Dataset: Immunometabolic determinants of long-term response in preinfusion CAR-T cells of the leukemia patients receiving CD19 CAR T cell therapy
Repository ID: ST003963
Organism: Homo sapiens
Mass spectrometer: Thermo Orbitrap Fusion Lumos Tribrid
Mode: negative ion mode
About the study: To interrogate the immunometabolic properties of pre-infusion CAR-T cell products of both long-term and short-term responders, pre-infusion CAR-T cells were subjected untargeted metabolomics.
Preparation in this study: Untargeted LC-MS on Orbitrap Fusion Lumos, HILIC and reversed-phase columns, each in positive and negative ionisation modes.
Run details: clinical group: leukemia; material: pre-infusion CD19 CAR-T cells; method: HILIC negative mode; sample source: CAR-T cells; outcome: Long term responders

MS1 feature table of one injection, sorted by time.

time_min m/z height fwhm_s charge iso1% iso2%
1.00 421.1552 2.8e5 2 - - -
1.00 195.0450 2.6e5 60 - - -
1.00 144.9599 2.3e5 3 - - -
1.00 295.2277 1.7e5 3 - - -
1.00 174.9340 1.2e5 59 - - -
1.00 255.1969 9.7e4 4 - - -
1.00 151.0402 9.3e4 7 - - -
1.00 196.0254 8.9e4 12 - - -
1.00 106.0411 7.5e4 4 - - -
1.00 202.2489 6.8e4 8 - - -
1.00 195.1388 6.6e4 4 - - -
1.00 161.9138 6.4e4 3 - - -
1.00 321.2432 5.5e4 2 - - -
1.00 369.3011 5.3e4 2 - - -
1.00 157.1234 5.3e4 14 - - -
1.00 283.2284 4.4e4 2 - - -
1.00 157.0619 3.7e4 16 - - -
1.00 71.9997 3.7e4 38 - - -
1.01 134.8947 2.9e5 4 - - -
1.01 144.0455 1.9e5 3 - - -
1.01 213.1495 1.7e5 3 - - -
1.01 355.1681 1.4e5 3 - - -
1.01 241.0390 1.2e5 2 - - -
1.01 390.2683 1.1e5 2 - - -
1.01 311.2227 9.6e4 3 - - -
1.01 319.2290 8.8e4 5 - - -
1.01 241.1807 8.8e4 3 - - -
1.01 227.1648 8.2e4 3 - - -
1.01 225.0073 8.2e4 6 - - -
1.01 239.0934 7.9e4 3 - - -
1.01 169.0870 7.9e4 20 - - -
1.01 327.2535 6.4e4 3 - - -
1.01 168.0302 6.3e4 10 - - -
1.01 217.0117 5.2e4 7 - - -
1.01 125.0244 4.5e4 18 - - -
1.01 150.0018 4.5e4 4 - - -
1.01 143.0462 4.4e4 30 - - -
1.01 195.1031 3.7e4 4 - - -
1.01 327.2185 3.5e4 2 - - -
1.01 179.0713 3.0e4 11 - - -
1.02 309.1708 3.2e5 2 - - -
1.02 220.1469 2.8e5 2 - - -
1.02 243.1601 2.6e5 3 - - -
1.02 202.4718 2.2e5 5 - - -
1.02 157.0870 2.0e5 17 - - -
1.02 235.1214 1.8e5 2 - - -
1.02 491.3588 1.8e5 2 - - -
1.02 773.5349 1.7e5 2 1 62 -
1.02 291.9888 1.7e5 3 - - -
1.02 202.0381 1.6e5 4 - - -
1.02 285.2072 1.6e5 2 - - -
1.02 199.0985 1.6e5 4 - - -
1.02 313.2385 1.5e5 3 - - -
1.02 199.1348 1.5e5 4 - - -
1.02 185.1184 1.5e5 12 - - -
1.02 241.1080 1.5e5 3 - - -
1.02 269.1313 1.4e5 2 - - -
1.02 283.1914 1.4e5 2 - - -
1.02 257.1394 1.3e5 3 - - -
1.02 229.1442 1.3e5 3 - - -
1.02 155.0714 1.2e5 7 - - -
1.02 113.0608 1.2e5 7 - - -
1.02 273.1345 1.2e5 3 - - -
1.02 215.0922 1.1e5 15 - - -
1.02 185.0819 1.1e5 20 - - -
1.02 473.3644 1.1e5 3 - - -
1.02 405.2860 1.1e5 2 - - -
1.02 173.1184 1.1e5 7 - - -
1.02 257.1756 1.0e5 3 - - -
1.02 187.1342 1.0e5 4 - - -
1.02 215.1649 1.0e5 2 - - -
1.02 352.2131 1.0e5 2 - - -
1.02 285.2436 9.9e4 2 - - -
1.02 211.0977 9.6e4 4 - - -
1.02 256.1915 9.4e4 4 - - -
1.02 771.5198 9.4e4 3 - - -
1.02 253.1445 9.4e4 3 - - -
1.02 213.0552 8.8e4 2 - - -
1.02 433.3327 8.7e4 2 - - -
1.02 241.1443 8.5e4 5 - - -
1.02 243.1236 8.4e4 2 - - -
1.02 329.1608 8.1e4 3 - - -
1.02 317.1606 8.1e4 2 - - -
1.02 283.1549 8.1e4 2 - - -
1.02 243.1961 7.8e4 2 - - -
1.02 211.1340 7.7e4 4 - - -
1.02 183.1027 7.7e4 10 - - -
1.02 315.2546 7.6e4 2 - - -
1.02 227.1286 7.2e4 2 - - -
1.02 225.1129 7.2e4 4 - - -
1.02 301.1660 7.1e4 3 - - -
1.02 257.1033 6.9e4 5 - - -
1.02 213.1134 6.6e4 3 - - -
1.02 255.1238 6.5e4 3 - - -
1.02 201.1140 6.4e4 7 - - -
1.02 285.1343 6.2e4 3 - - -
1.02 299.0259 6.2e4 6 - - -
1.02 287.1499 6.2e4 2 - - -
1.02 127.0766 6.0e4 4 - - -
1.02 97.0659 6.0e4 5 - - -
1.02 259.1186 5.9e4 12 - - -
1.02 191.1077 5.9e4 7 - - -
1.02 141.0557 5.7e4 14 - - -
1.02 215.1291 5.7e4 4 - - -
1.02 139.0400 5.6e4 13 - - -
1.02 255.0879 5.2e4 6 - - -
1.02 213.0772 5.0e4 4 - - -
1.02 447.1346 4.9e4 4 - - -
1.02 287.1135 4.8e4 4 - - -
1.02 149.0610 4.8e4 5 - - -
1.02 97.0295 4.7e4 15 - - -
1.02 155.1081 4.3e4 2 - - -
1.02 273.0978 4.1e4 12 - - -
1.02 215.9588 3.9e4 3 - - -
1.02 167.1076 3.7e4 4 - - -
1.02 125.0608 3.6e4 13 - - -
1.02 315.1815 3.6e4 5 - - -
1.02 153.0557 3.4e4 16 - - -
1.03 201.9587 1.9e5 6 - - -
1.03 265.0748 1.5e5 4 - - -
1.03 267.0905 1.5e5 4 - - -
1.03 201.3521 1.4e5 4 - - -
1.03 764.5241 1.1e5 2 - - -
1.03 742.5407 1.1e5 3 - - -
1.03 99.0452 9.5e4 10 - - -
1.03 131.0350 9.4e4 74 - - -
1.03 764.5468 8.8e4 3 - - -
1.03 738.5090 7.8e4 3 - - -
1.03 155.8743 7.8e4 4 - - -
1.03 716.5253 7.3e4 3 - - -
1.03 187.0978 6.7e4 16 - - -
1.03 112.0404 5.7e4 23 - - -
1.03 111.0452 5.2e4 25 - - -
1.03 724.5235 5.0e4 3 - - -
1.03 199.1711 4.5e4 11 - - -
1.03 751.5478 4.5e4 3 - - -
1.03 315.1449 4.4e4 5 - - -
1.03 153.0921 3.6e4 4 - - -
1.03 269.1032 3.4e4 9 - - -
1.04 125.0357 4.8e4 21 - - -
1.05 341.9659 2.7e5 10 - - -
1.05 143.0714 2.6e5 20 - - -
1.05 159.1026 5.5e4 13 - - -
1.05 171.0776 5.2e4 15 - - -
1.06 114.0197 1.9e5 41 - - -
1.06 708.4469 3.9e4 4 - - -
1.06 123.0088 5.6e4 16 - - -
1.06 297.9588 3.4e4 14 - - -
1.06 255.9681 3.0e4 3 - - -
1.07 101.9338 2.5e5 4 - - -
1.07 759.5666 4.8e4 8 - - -
1.07 242.9598 3.9e4 6 - - -
1.07 169.0509 3.3e4 23 - - -
1.08 474.9642 8.1e4 20 - - -
1.08 687.5449 7.9e4 5 1 31 -
1.08 733.5510 6.3e4 5 1 45 -
1.08 153.8686 5.7e4 7 - - -
1.09 268.9631 9.8e4 11 - - -
1.09 202.4717 7.7e4 9 - - -
1.10 92.9749 2.7e5 26 - - -
1.10 312.8229 8.1e4 75 - - -
1.10 348.9743 7.4e4 9 - - -
1.10 72.0091 3.0e4 79 - - -
1.11 154.0986 1.5e5 10 - - -
1.11 131.0714 7.0e4 17 - - -
1.11 342.9676 3.9e4 9 - - -
1.11 155.8658 3.5e4 7 - - -
1.12 174.9340 1.0e5 133 - - -
1.12 287.9790 9.3e4 18 - - -
1.12 244.9757 8.4e4 12 - - -
1.12 265.9467 6.7e4 13 - - -
1.12 144.9598 3.1e4 6 - - -
1.13 95.0251 2.1e5 17 - - -
1.13 263.9496 2.0e5 12 - - -
1.13 136.8917 1.5e5 34 - - -
1.13 142.9441 1.4e5 11 - - -
1.13 128.9497 1.2e5 10 - - -
1.13 432.9537 6.3e4 12 - - -
1.13 212.9107 5.8e4 9 - - -
1.13 200.8596 5.5e4 8 - - -
1.13 140.0353 5.1e4 20 - - -
1.13 259.9995 3.4e4 11 - - -
1.13 127.0513 3.2e4 14 - - -
1.14 111.0200 3.3e5 22 - - -
1.14 131.9443 2.9e5 11 - - -
1.14 98.9391 1.8e5 10 - - -
1.14 102.9320 1.1e5 11 - - -
1.14 228.9805 6.8e4 20 - - -
1.14 117.9191 4.9e4 10 - - -
1.14 172.0617 4.5e4 8 - - -
1.14 163.0253 3.5e4 10 - - -
1.14 170.0458 3.4e4 12 - - -
1.15 202.0543 1.6e5 5 - - -
1.15 202.4754 1.0e5 10 - - -
1.15 113.9263 9.6e4 10 - - -
1.15 202.0475 8.6e4 8 - - -
1.15 239.0325 8.4e4 11 - - -
1.15 242.1033 8.2e4 11 - - -
1.15 120.0166 6.4e4 12 - - -
1.15 201.0774 5.6e4 17 - - -
